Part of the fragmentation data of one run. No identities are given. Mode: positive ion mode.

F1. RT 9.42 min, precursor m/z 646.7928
81.0377: I = 0.30, 115.0792: I = 0.24, 117.0946: I = 0.97, 157.1068: I = 0.24, 175.1372: I = 1.00, 186.1277: I = 0.51, 233.1782: I = 0.46, 291.2183: I = 0.40, 313.2020: I = 0.31, 389.2534: I = 0.44, 429.2783: I = 0.37, 563.3770: I = 0.29

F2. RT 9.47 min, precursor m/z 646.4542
117.0959: I = 1.00, 175.1381: I = 0.64, 186.1297: I = 0.24, 216.9245: I = 0.27, 233.1776: I = 0.21, 313.2021: I = 0.30, 322.2000: I = 0.20, 389.2539: I = 0.21, 409.2689: I = 0.22, 447.2907: I = 0.30, 467.3109: I = 0.19, 505.3347: I = 0.19, 583.3951: I = 0.18, 621.4197: I = 0.27

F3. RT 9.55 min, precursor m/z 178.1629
91.0678: I = 0.02, 120.0851: I = 0.02, 121.0919: I = 0.03, 134.1008: I = 0.07, 135.1077: I = 0.08, 136.1141: I = 0.02, 148.1175: I = 0.14, 149.1239: I = 1.00, 150.1268: I = 0.13, 151.1349: I = 0.02, 162.1307: I = 0.03, 178.1632: I = 0.56

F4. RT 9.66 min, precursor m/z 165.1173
83.0657: I = 0.15, 107.0655: I = 0.78, 108.0709: I = 0.05, 124.0909: I = 1.00, 125.0961: I = 0.11, 148.0916: I = 0.17

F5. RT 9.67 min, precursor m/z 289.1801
83.0654: I = 0.20, 124.0909: I = 1.00, 125.0757: I = 0.11, 125.0963: I = 0.08, 148.0911: I = 0.43, 165.1177: I = 0.28, 166.0995: I = 0.33, 184.8900: I = 0.05, 189.1118: I = 0.07, 190.1013: I = 0.15, 207.1301: I = 0.08

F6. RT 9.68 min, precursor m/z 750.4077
158.9667: I = 0.04, 216.9292: I = 0.03, 226.9541: I = 0.06, 709.3810: I = 1.00, 710.3865: I = 0.42, 711.2886: I = 0.02, 711.3823: I = 0.49, 712.3843: I = 0.16, 713.3823: I = 0.04

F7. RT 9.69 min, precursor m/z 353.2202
124.0912: I = 0.21, 148.0902: I = 0.48, 172.0910: I = 0.05, 189.1141: I = 0.04, 230.1440: I = 1.00, 231.1445: I = 0.19, 254.1431: I = 0.08

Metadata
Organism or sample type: Staphylococcus aureus
Mass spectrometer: maXis
Preparation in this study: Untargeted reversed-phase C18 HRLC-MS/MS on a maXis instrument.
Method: RP-C18 untargeted HRLC-MS/MS, maXis
Medium: CA-MHB
Title: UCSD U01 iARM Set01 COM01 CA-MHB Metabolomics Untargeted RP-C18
